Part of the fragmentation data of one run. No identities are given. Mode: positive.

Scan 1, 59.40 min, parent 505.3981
487.5384/999
469.5144/124
449.3888/110
393.4535/100
379.4535/80
459.5188/75
337.3575/74
151.1078/71
351.3105/68
446.4725/64
407.4237/62
488.4598/61
435.5017/60
267.3044/58

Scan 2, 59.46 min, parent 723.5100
664.5667/999
663.6949/634
705.7057/415
184.0420/404
706.6582/291
667.6158/285
599.6027/260
704.8577/173
185.0106/165
371.2034/138
186.0488/87
665.5460/82
662.9036/76
364.4019/70

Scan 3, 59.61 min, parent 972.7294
264.2677/999
184.0728/358
282.2795/174
605.5352/105
551.3087/81
630.6200/70
311.9961/67
522.0362/63
635.8758/63
774.0943/61
769.4661/59
123.8890/58
704.9344/58
729.4597/55

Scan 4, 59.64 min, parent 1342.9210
1052.0211/999
1324.9891/942
788.6063/742
739.2779/731
1115.5043/650
838.6201/560
760.8865/556
1300.0894/534
1283.3252/519
887.8969/513
1162.0812/483
910.9187/451
1307.4061/418
857.1525/409

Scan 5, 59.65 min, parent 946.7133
184.0730/999
264.2679/609
603.5339/186
284.3308/130
282.2778/79
604.5831/75
589.5223/65
95.0861/64
555.9052/60
320.1283/59
828.2490/59
823.6041/58
708.3915/58
660.5956/56

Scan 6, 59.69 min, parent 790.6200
605.6838/999
184.0891/643
185.0528/197
186.0886/50
610.8353/40
649.6844/26
606.6116/21

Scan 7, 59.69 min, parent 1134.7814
972.9270/999
1116.7566/560
1126.1235/259
309.3839/244
627.7502/185
971.8402/176
958.6885/149
368.3673/146
437.4230/135
822.7760/118
917.8501/97
508.3987/94
872.8534/88
579.5677/87

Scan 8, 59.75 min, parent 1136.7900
650.8352/999
498.4168/827
311.3401/679
1076.8069/641
1118.8915/591
974.6696/549
806.7574/548
1042.9199/508
751.7904/504
502.2806/464
554.2667/449
310.3288/446
568.6835/444
824.9559/444

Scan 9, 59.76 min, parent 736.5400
184.0728/999
185.0764/226
186.0772/103
294.3144/82
551.3265/30
607.3904/24
612.5643/22

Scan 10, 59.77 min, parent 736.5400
184.0547/999
663.5309/710
185.0002/279
612.7850/178
718.7551/151
294.3177/119
719.7611/79
186.0619/75
676.7729/68
595.7375/48
607.5953/43
664.4634/43
551.6082/37
717.8276/37

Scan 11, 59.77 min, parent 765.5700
184.0727/999
144.1377/298
185.0765/289
186.0773/233
340.3199/145
365.3401/121
366.3434/119
262.2521/47
123.1164/45
144.1017/42
263.2551/37
187.0809/34
124.9996/32
667.4700/28

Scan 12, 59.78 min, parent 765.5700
184.0917/999
365.4103/642
366.3813/417
185.0859/328
624.7358/324
340.3722/247
667.6748/242
186.0512/209
747.7794/200
584.7213/158
580.7533/146
379.3585/141
585.7706/138
509.5685/130

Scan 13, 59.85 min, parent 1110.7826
1093.0742/999
1051.1843/569
786.9803/409
1079.0195/390
938.9912/375
498.7315/364
606.8575/245
625.0252/206
1015.6968/180
754.9213/173
550.3483/171
521.2584/167
824.9645/166
1050.5742/162

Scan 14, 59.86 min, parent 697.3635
323.3170/999
680.4455/564
679.7964/279
340.0422/263
305.2897/205
566.6874/139
678.7486/112
641.5854/69
599.6337/36
580.7757/26
640.6672/25
639.7313/21

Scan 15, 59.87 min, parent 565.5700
309.3575/999
281.3154/879
327.3262/343
299.3194/285
547.6336/233
282.2958/213
310.2729/195
338.3406/58
548.6369/50
267.3029/46
546.7087/44

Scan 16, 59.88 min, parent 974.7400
956.8414/999
632.7140/258
631.7144/140
650.7372/83
630.7062/77
957.6844/63
649.8313/36
614.7155/27

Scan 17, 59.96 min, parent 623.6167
565.6166/999
567.3290/344
605.6884/341
604.7877/139
606.6817/127
282.3214/46
511.4493/40
563.5333/31
264.2729/31
265.3301/24

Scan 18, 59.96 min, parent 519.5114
109.1010/999
123.1165/956
137.1321/924
95.0853/671
97.1010/526
111.1166/491
183.1374/466
151.1477/436
165.1633/308
501.5016/303
179.1790/275
165.1270/219
113.0595/193
125.1322/189

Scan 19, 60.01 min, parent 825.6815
184.0334/999
684.7732/338
766.6682/277
807.7983/259
765.6544/46
184.8279/46
455.6529/41
642.6703/28
683.7577/23

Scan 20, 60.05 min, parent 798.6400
657.7391/999
184.0982/479
739.6774/167
755.6515/51
658.5359/36
656.9481/27

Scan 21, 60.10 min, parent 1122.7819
309.3677/999
1104.7528/781
310.2954/567
702.7274/473
462.3867/380
472.3995/322
487.2244/322
498.4603/299
692.6216/258
1064.0266/257
895.8866/247
499.4297/223
511.2655/219
486.3388/215

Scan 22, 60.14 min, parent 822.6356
184.0856/999
681.7065/642
763.6888/543
762.7074/187
639.6805/41
804.8524/34
554.4883/29
764.7109/23
637.7568/20

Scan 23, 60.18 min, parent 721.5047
184.0524/999
580.6228/130
184.9626/90
703.8514/84
702.9392/64
704.7740/37
579.7438/36
606.7072/33
663.7078/32

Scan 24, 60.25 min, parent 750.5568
364.2952/999
732.7406/547
390.3065/515
392.3241/405
387.3095/394
663.5328/277
609.6996/267
184.0831/180
361.3518/176
359.2998/165
707.6969/108
626.6652/93
365.3653/82
185.0855/79

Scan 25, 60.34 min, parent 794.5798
653.6492/999
184.0200/376
735.5699/297
614.6970/154
776.8274/82
751.6116/78
264.2447/77
632.7035/61
378.3846/55
639.6737/40
616.8244/33
417.4080/29
526.4781/28
521.4601/28

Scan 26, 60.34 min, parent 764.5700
184.0727/999
185.0764/249
186.0771/104
295.3181/38
294.3141/28
124.9996/27

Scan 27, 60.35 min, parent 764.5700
184.0048/999
579.5863/292
623.6864/245
184.9835/203
378.4406/131
186.0081/131
295.2973/112
640.7604/100
746.7872/91
294.3270/84
578.6772/52
387.2976/51
663.6635/42
584.7491/42

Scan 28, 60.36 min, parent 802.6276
184.1092/999
760.6869/680
185.1044/153
662.6685/98
785.7452/62
759.7604/60
680.7216/48
414.4102/30
415.4457/23

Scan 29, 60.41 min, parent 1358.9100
994.8430/999
1156.9813/694
1257.9938/404
730.5145/256
690.1208/212
1343.0128/175
842.8988/156
775.8055/148
1014.8698/131
1259.1318/120
1176.0604/119
1177.1484/113
1009.6265/111
1322.2424/109

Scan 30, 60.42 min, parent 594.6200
576.7670/999
577.7078/158
342.4238/106

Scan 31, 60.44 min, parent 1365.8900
1161.9613/999
999.0344/972
999.9607/931
1162.9388/752
1000.9586/639
1161.0515/295
998.0945/251
997.0525/142
1347.9420/141
1163.9620/132
731.0519/97
1347.1454/83
1001.9689/74

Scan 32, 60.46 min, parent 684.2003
359.0278/999
355.0696/570
341.0172/556
221.0841/347
225.0426/326
149.0446/313
429.0882/280
285.0091/235
239.0946/219
299.0612/184
400.9841/118
281.0506/105
167.0551/89
418.9945/73

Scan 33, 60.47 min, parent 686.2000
359.0276/999
361.0250/999
360.0279/606
357.0666/590
355.0692/588
343.0149/564
149.0445/555
341.0165/506
221.0838/501
225.0425/468
431.0858/460
356.0696/345
239.0943/331
342.0172/268

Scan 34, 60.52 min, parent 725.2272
364.2868/999
707.8044/293
706.6915/280
361.2939/250
666.6532/190
665.6459/189
365.3305/160
681.6816/151
627.7455/119
669.6438/103
668.6334/99
362.3223/78
601.7391/78
594.7556/69

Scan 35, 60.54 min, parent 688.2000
361.0250/999
357.0663/554
343.0143/494
149.0445/426
362.0255/418
363.0226/395
360.0280/351
359.0310/337
431.0858/313
221.0838/290
223.0801/261
225.0427/254
433.0834/237
227.0388/231

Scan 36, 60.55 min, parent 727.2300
683.6624/999
709.7880/605
684.6041/555
364.2783/504
596.8141/401
708.7169/314
595.7035/291
609.8327/247
628.6818/232
668.7202/193
667.6533/186
365.3484/183
670.7812/175
569.7023/146

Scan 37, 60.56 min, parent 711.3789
337.3244/999
694.1681/820
340.0029/285
319.3330/239
692.7478/190
665.5812/167
612.6910/83
655.6501/82
342.4150/78
580.7311/71
370.4351/64
666.6106/64
590.6047/58
586.7150/51

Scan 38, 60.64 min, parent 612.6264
594.7305/999
566.7137/174
552.6818/149
357.1205/149
296.3701/127
538.6542/125
524.6363/110
355.0859/107
510.6124/97
468.5746/93
496.6053/87
595.6105/72
356.1812/71
440.5395/64

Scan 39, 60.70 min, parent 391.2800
148.9939/999
279.1552/994
113.0911/324
167.0256/215
260.9937/214
71.1015/138
373.3778/72
279.8016/38
251.1365/22
374.2964/22

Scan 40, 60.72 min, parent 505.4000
487.5322/999
488.4764/115
469.6718/108
151.1217/95
193.1944/81
339.3806/77
125.0702/61
137.0903/53
473.5170/52
123.0731/48
446.4962/45
109.1177/44
207.2312/44
403.4810/43

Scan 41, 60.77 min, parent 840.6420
184.0275/999
655.6531/420
469.5632/343
470.5664/247
781.7417/151
822.8441/59
780.8850/45
471.5775/42
184.7980/28
782.6443/21
793.6558/20

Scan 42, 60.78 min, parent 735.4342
184.0830/999
379.4373/791
361.4237/254
718.5365/219
322.0364/196
717.8905/116
593.6519/115
185.0442/76
716.8596/61
594.6694/39
394.3995/32
395.3824/30
393.3484/29
592.7202/21

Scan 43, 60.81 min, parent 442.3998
356.3883/999
118.0416/718
398.3540/153
364.3933/80
338.3779/70

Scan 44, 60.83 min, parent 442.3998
356.4317/999
424.4363/123
338.3996/81
371.4466/70
427.4618/52

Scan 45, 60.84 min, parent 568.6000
268.3220/999
267.3207/879
550.7288/605
549.7126/195
269.2954/122
272.3385/85
551.6327/75
310.3703/50
522.7236/42
532.7096/38
494.7500/34
537.7125/26
239.3032/25
506.7223/22

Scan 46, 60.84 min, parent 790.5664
184.0728/999
185.0765/314
186.0771/244
187.0805/31
124.9994/28

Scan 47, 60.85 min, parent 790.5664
606.6624/999
184.0872/206
605.6931/119
185.0742/82
186.0570/63
607.3007/59
773.6763/43
650.6120/32
748.6666/21

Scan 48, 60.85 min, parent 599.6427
468.5127/999
132.1380/199
599.6486/22

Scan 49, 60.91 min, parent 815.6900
184.0281/999
797.7882/282
185.0227/240
186.0404/84

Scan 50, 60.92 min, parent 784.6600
766.7860/999
643.6660/370
184.0135/336
725.6337/330
604.6834/204
766.0735/83
309.2839/83
724.6837/58
622.6774/49
767.5941/41
642.6853/33
601.6157/32
599.6896/30
741.6025/28

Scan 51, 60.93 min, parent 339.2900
265.2478/999
247.2395/446
135.1235/170
95.0942/154
321.3410/135
109.0981/130
149.1445/123
121.1057/120
81.0931/102
97.1103/94
123.1081/81
163.1423/81
283.2655/81
165.1618/58

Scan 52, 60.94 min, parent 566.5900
267.2624/999
548.6602/246
309.3709/232
281.3128/207
300.3203/126
310.3203/118
282.3004/103
267.8909/84
327.3521/80
299.3217/78
547.6565/55
295.2959/34
537.6844/32
549.5981/30

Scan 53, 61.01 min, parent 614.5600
264.2678/999
262.2522/925
250.2520/857
248.2363/384
265.2708/365
595.6191/318
596.5673/213
266.2852/181
280.2629/174
441.4488/174
357.0663/149
413.4179/147
268.2630/134
483.4953/118

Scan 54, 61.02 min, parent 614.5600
596.7160/999
595.7286/790
579.7008/316
264.2863/279
597.6166/275
265.3002/172
441.5387/123
262.3156/112
341.3453/110
340.3422/103
266.3312/100
567.7775/96
413.4880/96
314.3495/95

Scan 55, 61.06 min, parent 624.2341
221.0837/999
225.0423/879
239.0942/621
149.0444/504
295.1022/445
299.0607/388
281.0502/245
369.1208/162
167.0549/132
355.0689/94
313.1125/85
207.0315/69
359.0277/52
227.0215/41

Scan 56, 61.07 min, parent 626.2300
221.0839/999
225.0424/829
149.0445/627
239.0945/565
223.0804/382
227.0385/326
295.1025/321
222.0842/295
299.0608/275
241.0910/262
301.0578/228
297.0999/227
226.0424/198
240.0951/195

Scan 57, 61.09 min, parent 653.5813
597.4890/999
635.6962/979
636.6288/166
595.6039/145
634.7205/120
311.1688/90
541.3748/79
293.2310/66
341.3912/62
593.1879/57
483.5854/52
566.6559/46
387.4063/42
625.7606/39

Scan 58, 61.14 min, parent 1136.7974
1118.9772/999
512.4349/425
562.4713/305
1038.8859/210
870.7328/207
951.9080/193
1023.2303/186
573.6265/177
1007.1582/171
1017.9764/166
767.5731/166
768.2222/162
873.7335/159
576.5043/159

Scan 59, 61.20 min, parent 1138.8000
1121.1437/999
1051.3180/772
528.5065/732
1130.0754/712
529.5161/694
1107.0269/657
555.5824/491
358.2130/422
512.5840/413
1083.1964/404
1095.2025/400
752.8010/382
513.5996/378
778.8066/376

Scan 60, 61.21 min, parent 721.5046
184.0211/999
703.7803/149
702.7367/116
580.6198/73
185.0653/72
365.4111/68
579.7068/61
663.8131/51
606.6896/48
704.7081/37
661.6650/35
685.9514/24
392.1613/21

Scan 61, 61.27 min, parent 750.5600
184.0294/999
626.6868/488
185.0123/264
364.2929/129
186.0013/89
732.8228/84
609.7369/80
390.3168/79
387.3845/75
392.3045/49
361.4172/25

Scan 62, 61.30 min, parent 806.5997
420.4061/999
392.3582/514
446.3744/375
387.3601/356
788.7290/317
415.4031/223
665.6925/138
361.3235/64
421.3861/28
184.0777/26

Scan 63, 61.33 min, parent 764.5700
184.0727/999
185.0764/229
186.0770/108
102.1274/30

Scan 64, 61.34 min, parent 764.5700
184.0424/999
579.6295/503
623.6188/324
185.0390/282
378.3268/154
746.7734/153
491.4036/117
747.7661/112
186.0653/106
255.2313/77
578.6205/76
387.3651/64
256.3156/62
467.4657/61

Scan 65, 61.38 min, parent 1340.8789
1324.2112/999
1179.9071/432
748.8230/252
1139.0015/208
849.2700/155
688.7632/141
611.6060/132
1310.2054/119
1057.8538/115
976.1538/109
308.2874/94
583.7068/93
1178.8988/91
745.4474/91

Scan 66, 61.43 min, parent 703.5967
184.0448/999
685.7429/819
364.2919/598
365.2888/501
647.5328/263
684.7858/230
340.3136/176
339.2786/172
686.6442/114
391.3808/75
643.6919/71
667.7938/68
390.3387/62
645.6913/60

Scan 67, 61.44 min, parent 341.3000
285.3383/999
267.3209/441
97.1128/297
95.0709/282
109.0817/241
123.0965/196
81.1049/193
111.0944/181
249.2808/130
137.1195/128
85.0884/113
323.3742/105
151.0900/82
179.1450/43

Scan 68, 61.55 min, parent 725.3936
351.3756/999
708.3428/496
333.3783/265
340.0628/228
706.9436/44
364.3663/35
669.7543/26

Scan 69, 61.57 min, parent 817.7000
184.0727/999
185.0893/208
799.8494/127
186.0361/80

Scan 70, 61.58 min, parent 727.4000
352.3583/999
351.3453/936
709.5393/705
710.4213/691
353.3885/447
708.8368/340
339.9710/281
333.3483/258
334.3183/185
341.0691/147
342.0489/129
670.6235/117
669.6511/87
707.9988/81

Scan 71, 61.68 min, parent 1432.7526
1415.3373/999
1373.4435/452
1032.8732/339
664.9458/338
1348.2986/324
1397.2510/286
856.6047/270
713.8350/251
575.7722/243
1061.0599/235
1091.9963/218
1022.1168/205
1049.1135/203
781.5678/193

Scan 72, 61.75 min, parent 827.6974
184.0107/999
809.7576/325
768.6407/278
686.7205/119
767.6724/34
769.7341/21

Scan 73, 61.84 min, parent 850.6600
184.0424/999
709.7279/939
791.7234/362
790.7626/221
184.8855/69
832.8507/47
246.0875/46
667.7123/32
710.4263/29

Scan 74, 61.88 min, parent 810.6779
184.0728/999
146.9814/118
627.5908/106
810.6707/71
627.5233/53
605.5473/40
751.5909/37
124.9995/27

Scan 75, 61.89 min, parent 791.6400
606.6536/999
184.0067/884
184.9745/204
605.6477/88
773.7848/68
186.0230/65
650.6633/26

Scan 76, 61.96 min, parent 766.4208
264.2676/999
184.0726/589
252.2677/112
282.2783/96
236.2361/92
625.5139/74
588.6036/46
604.6042/38
185.0761/33
164.0078/32
186.0777/26
95.0852/26
586.5934/24
641.5994/23

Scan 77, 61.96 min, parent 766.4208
586.6872/999
625.6228/998
264.3108/519
604.7253/267
723.6764/224
588.7524/164
748.8229/155
749.7499/144
184.0677/129
641.7222/100
378.3112/70
406.3577/64
748.1021/64
707.7529/56

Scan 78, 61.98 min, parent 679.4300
623.4565/999
567.3675/363
622.6614/144
661.6612/102
660.7468/77
511.2817/34
662.5858/26
619.7729/20

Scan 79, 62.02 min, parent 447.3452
289.0981/999
141.1298/656
307.2131/359
85.1173/196
99.1085/169
149.0345/66
429.4934/49
431.2422/47
289.7097/24

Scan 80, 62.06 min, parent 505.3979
487.5865/999
488.4991/182
283.2219/101
449.5271/97
151.1373/89
469.5492/84
123.1151/74
137.0945/62
337.4172/60
379.4441/56
281.2440/53
403.3966/50
109.0986/47
323.3208/43

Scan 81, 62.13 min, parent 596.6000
578.6921/999
579.5505/45

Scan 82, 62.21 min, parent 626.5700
608.7830/999
607.7868/884
264.2631/152
609.7394/115
369.3084/88
590.9103/73
570.5352/72
297.3363/69
296.3413/57
591.7603/50
589.7659/46
371.1805/43
234.1739/41
221.0842/39

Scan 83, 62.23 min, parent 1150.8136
1133.0066/999
524.3456/571
542.4604/379
516.4344/328
528.4496/279
1119.0302/266
662.6757/242
543.3588/226
526.5277/224
696.8442/217
997.4788/202
523.3019/199
539.3964/184
527.3605/181

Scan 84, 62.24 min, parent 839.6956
780.7069/999
184.0335/621
821.8177/198
779.7877/151
654.6705/138
656.6943/88
792.6461/61
469.5587/52
762.6322/44
781.6632/38
698.7814/36
468.5502/32
655.7107/26

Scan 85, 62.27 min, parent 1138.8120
1121.0596/999
528.4177/392
512.4991/375
535.5886/334
750.7206/305
1103.9393/288
537.6139/274
1092.0505/269
977.1912/268
805.9420/262
504.3753/237
814.7928/232
529.3457/225
882.7631/217

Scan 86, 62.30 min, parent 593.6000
327.3447/999
310.2928/638
575.6927/420
576.6935/71
310.9520/51
574.7081/43
328.1830/35

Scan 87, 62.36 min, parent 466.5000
408.4560/999
298.3307/166
394.4463/160
448.4700/150
434.5055/65
409.1335/57
447.4949/42
449.2675/39
422.4898/25

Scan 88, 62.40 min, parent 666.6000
648.7924/999
649.6783/182
630.7688/76
631.7173/74
648.1434/45
610.5520/37
593.7116/25
342.3943/20

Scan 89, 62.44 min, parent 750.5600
184.0727/999
185.0764/254
186.0771/103
626.5820/54

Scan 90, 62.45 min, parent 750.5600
184.0500/999
364.3088/345
626.6715/299
185.0571/254
732.7156/236
390.3369/235
387.3141/175
392.3814/107
609.6688/65
186.0124/54
361.3407/43
694.6787/40
733.6514/39
731.7252/33

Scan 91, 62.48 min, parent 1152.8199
1135.0713/999
546.3528/589
570.6498/372
526.4089/350
541.4265/320
542.4591/258
828.8119/228
549.6357/208
1121.2054/192
474.4663/188
528.5581/186
278.3333/185
592.5420/183
569.5776/158

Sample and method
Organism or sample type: Homo sapiens
MS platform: LTQ Orbitrap Velos
This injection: time: 48 h; treatment: mock infection (control); material: primary lung fibroblasts; method: lipidomics LC-MS/MS, HSST3 column, positive mode
Data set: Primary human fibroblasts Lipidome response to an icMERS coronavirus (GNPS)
